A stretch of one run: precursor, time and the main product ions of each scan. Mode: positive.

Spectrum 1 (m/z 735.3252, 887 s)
{"moz": [385.1106, 386.0847, 475.0899, 479.1164, 487.3219, 499.2762, 501.1198, 502.2287, 503.1562, 518.3273, 519.2295, 519.9189, 520.1909, 563.1471, 573.3237, 615.4081, 626.1299, 653.3570, 654.2942, 677.2388, 698.1196, 718.4536],
 "intensity": [16, 40, 76, 16, 18, 17, 20, 45, 70, 20, 21, 29, 38, 18, 13, 33, 24, 20, 100, 28, 21, 13]}

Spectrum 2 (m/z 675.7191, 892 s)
{"moz": [244.0532, 262.9623, 335.9601, 349.9905, 368.0117, 390.8654, 400.0224, 407.1582, 418.9324, 461.2719, 489.2405, 533.2557, 541.2100, 542.3217, 543.1469, 555.1833, 562.9606, 563.2046, 656.0424, 656.3603, 657.3396, 673.4781],
 "intensity": [17, 50, 51, 30, 15, 12, 12, 12, 100, 11, 15, 14, 100, 22, 14, 12, 10, 24, 12, 19, 15, 37]}

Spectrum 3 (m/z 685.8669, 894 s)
{"moz": [196.1054, 352.8348, 402.8966, 405.0222, 434.6786, 435.0563, 501.1469, 515.2572, 569.4100, 597.2382, 624.3680, 637.2407, 640.2780, 653.2850, 666.2888, 666.6394, 667.6447, 668.2910, 668.6813, 669.3029, 670.4593, 683.5001],
 "intensity": [18, 12, 13, 14, 12, 12, 11, 100, 15, 19, 25, 13, 26, 33, 12, 33, 16, 32, 12, 16, 16, 22]}

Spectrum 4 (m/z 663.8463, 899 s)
{"moz": [440.0868, 495.1235, 496.1825, 551.2679, 552.2191, 607.2914, 607.8595, 608.3077],
 "intensity": [1, 31, 21, 90, 38, 100, 2, 28]}

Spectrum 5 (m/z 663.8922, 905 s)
{"moz": [495.1286, 496.1330, 551.2477, 552.1921, 552.6228, 606.3265, 607.3313, 608.3278],
 "intensity": [30, 16, 98, 35, 2, 1, 100, 27]}

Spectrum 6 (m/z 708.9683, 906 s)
{"moz": [551.2919, 552.2619, 607.3790, 608.3350, 663.3911, 663.6155, 664.3356],
 "intensity": [4, 3, 44, 19, 100, 16, 33]}

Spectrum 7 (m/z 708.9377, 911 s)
{"moz": [551.2738, 552.2935, 607.3783, 608.3483, 663.4495, 664.3684],
 "intensity": [6, 3, 44, 23, 100, 41]}

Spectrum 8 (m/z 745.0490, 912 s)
{"moz": [447.2405, 495.1467, 501.3345, 551.4647, 604.4281, 607.3317, 607.4667, 607.9650, 608.2582, 609.3857, 645.2408, 656.5859, 662.7101, 663.4000, 664.3734, 664.8224, 665.3647, 665.6894, 666.2406, 666.4474, 741.5222, 742.5966],
 "intensity": [2, 1, 1, 1, 2, 7, 1, 2, 6, 2, 2, 1, 1, 100, 40, 1, 10, 1, 2, 2, 1, 1]}

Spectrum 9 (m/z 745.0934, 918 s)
{"moz": [311.3345, 392.9598, 485.8654, 487.1286, 549.3654, 551.5847, 600.2412, 605.1780, 607.3907, 608.2608, 608.6028, 609.5563, 650.2721, 663.4174, 663.9571, 664.3760, 665.0494, 665.5118, 675.3110, 687.3967, 699.4077, 726.8669],
 "intensity": [2, 1, 1, 1, 1, 1, 2, 2, 13, 3, 2, 1, 2, 100, 3, 62, 2, 8, 1, 1, 3, 3]}

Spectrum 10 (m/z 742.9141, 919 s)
{"moz": [243.0529, 283.1460, 297.0533, 309.0840, 312.0850, 357.0218, 420.9908, 444.8659, 483.0214, 551.0880, 552.1658, 571.2817, 607.3824, 608.2742, 613.2414, 663.3906, 664.4177, 673.3384, 675.2886, 675.4636, 723.3589, 725.5850],
 "intensity": [2, 2, 4, 2, 4, 3, 2, 2, 2, 5, 3, 2, 28, 13, 3, 100, 53, 2, 2, 2, 3, 4]}

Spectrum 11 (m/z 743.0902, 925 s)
{"moz": [464.1472, 471.1465, 504.9592, 545.3335, 551.3681, 563.3357, 599.4286, 600.4587, 603.5986, 607.3182, 608.1962, 641.3972, 659.2096, 662.8076, 663.4453, 664.3438, 664.8104, 684.5526, 699.2407, 723.4274, 724.3032, 740.8032],
 "intensity": [2, 2, 2, 2, 4, 2, 2, 2, 2, 26, 11, 5, 9, 3, 100, 40, 3, 2, 12, 2, 3, 4]}

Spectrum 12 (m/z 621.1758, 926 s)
{"moz": [271.1154, 276.9301, 284.0904, 284.2390, 321.1156, 337.2397, 380.0532, 417.0264, 436.9497, 499.1472, 515.2100, 520.1793, 537.1162, 538.2715, 547.5840, 553.1752, 602.2712, 603.0397, 603.3086, 619.0536, 619.3861, 619.5854],
 "intensity": [67, 63, 100, 48, 46, 42, 67, 91, 53, 42, 48, 36, 64, 53, 46, 97, 54, 79, 71, 62, 67, 41]}

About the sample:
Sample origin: Fungi
Instrument: amaZon X
Preparation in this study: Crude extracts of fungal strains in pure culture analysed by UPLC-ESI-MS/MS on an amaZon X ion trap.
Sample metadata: method: UPLC-ESI-MS/MS, amaZon X; material: crude extract of pure fungal culture; setting: root endosphere isolate
Title: Metabolomics-based chemotaxonomy of root endophytic fungi - UPLC-ESI-MS/MS dataset
